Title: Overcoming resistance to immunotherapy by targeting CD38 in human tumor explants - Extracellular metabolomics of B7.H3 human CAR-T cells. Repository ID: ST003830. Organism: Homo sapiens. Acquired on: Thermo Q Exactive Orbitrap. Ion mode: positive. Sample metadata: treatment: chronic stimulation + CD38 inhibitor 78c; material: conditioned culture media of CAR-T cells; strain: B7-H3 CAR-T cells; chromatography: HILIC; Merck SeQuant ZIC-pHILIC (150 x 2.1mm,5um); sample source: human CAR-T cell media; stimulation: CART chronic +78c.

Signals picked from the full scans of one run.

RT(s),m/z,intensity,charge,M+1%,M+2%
410,134.081,1.1e6,-,-,-
410,166.098,1.1e6,-,-,-
410,347.091,5.2e5,-,-,-
410,172.061,4.8e5,-,-,-
410,182.093,4.2e5,-,-,-
410,250.051,2.8e5,-,-,-
410,205.082,2.3e5,-,-,-
412,105.074,1.0e6,-,-,-
412,74.024,1.0e6,-,-,-
412,162.113,7.5e5,-,-,-
412,110.071,5.2e5,-,-,-
412,146.045,4.4e5,-,-,-
412,155.107,3.9e5,-,-,-
412,347.108,3.7e5,-,-,-
412,180.087,3.2e5,-,-,-
412,161.092,2.9e5,-,-,-
412,188.056,2.7e5,-,-,-
412,295.115,2.5e5,-,-,-
412,174.039,2.4e5,-,-,-
412,229.095,2.4e5,-,-,-
412,198.124,2.1e5,-,-,-
412,238.082,2.0e5,-,-,-
412,338.342,2.0e5,-,-,-
413,184.072,1.0e6,-,-,-
413,210.088,3.5e5,-,-,-
414,156.077,1.3e6,1,11,-
414,142.050,2.9e5,-,-,-
414,150.076,2.7e5,-,-,-
414,276.196,2.2e5,-,-,-
415,144.982,1.8e6,-,-,-
415,88.076,9.3e5,-,-,-
415,146.980,7.2e5,-,-,-
415,128.954,6.6e5,-,-,-
415,203.139,5.7e5,-,-,-
415,279.159,3.9e5,-,-,-
415,160.061,3.0e5,-,-,-
415,284.134,2.4e5,-,-,-
415,290.269,2.1e5,-,-,-
416,295.129,6.2e5,1,18,-
416,144.102,4.7e5,-,-,-
416,152.082,3.4e5,-,-,-
416,231.111,2.9e5,-,-,-
416,129.102,2.8e5,-,-,-
416,173.137,2.8e5,-,-,-
416,267.145,2.3e5,-,-,-
416,154.045,2.2e5,-,-,-
416,200.056,2.0e5,-,-,-
417,173.056,2.1e6,-,-,-
417,158.118,1.2e6,-,-,-
417,195.038,9.4e5,-,-,-
417,128.107,4.6e5,-,-,-
417,125.035,2.6e5,-,-,-
417,269.100,2.1e5,-,-,-
419,353.118,2.7e5,-,-,-
419,400.244,2.4e5,-,-,-
420,261.145,1.9e6,1,13,-
420,73.076,1.0e6,-,-,-
420,126.103,7.5e5,-,-,-
420,335.106,5.5e5,-,-,-
420,192.075,5.2e5,-,-,-
420,160.043,4.5e5,-,-,-
420,98.071,3.6e5,-,-,-
420,113.071,3.5e5,-,-,-
420,97.076,3.3e5,-,-,-
420,140.082,3.0e5,-,-,-
420,128.082,2.7e5,-,-,-
420,170.068,2.6e5,-,-,-
420,101.071,2.5e5,-,-,-
420,225.135,2.1e5,-,-,-
420,138.066,2.1e5,-,-,-
420,130.098,2.0e5,-,-,-
421,73.084,2.1e6,-,-,-
421,77.091,2.0e6,-,-,-
421,290.135,1.9e6,1,12,-
421,102.055,1.4e6,-,-,-
421,260.124,2.4e5,-,-,-
421,211.012,2.0e5,-,-,-
422,171.090,2.2e6,-,-,-
422,118.081,1.1e6,-,-,-
422,170.099,8.6e5,-,-,-
422,170.083,7.0e5,-,-,-
422,275.124,5.7e5,-,-,-
422,170.104,4.2e5,-,-,-
422,170.033,3.8e5,-,-,-
422,214.099,3.4e5,-,-,-
422,125.084,3.2e5,-,-,-
422,397.093,2.7e5,-,-,-
422,170.153,2.6e5,-,-,-
422,289.212,2.3e5,-,-,-
423,356.218,1.4e6,1,18,-
423,170.085,1.3e6,-,-,-
423,163.042,1.2e6,-,-,-
423,118.120,8.7e5,-,-,-
423,118.052,8.0e5,-,-,-
423,170.102,5.3e5,-,-,-
423,118.101,4.3e5,-,-,-
423,395.097,4.1e5,-,-,-
423,170.151,3.7e5,-,-,-
423,96.068,3.0e5,-,-,-
423,267.039,2.5e5,-,-,-
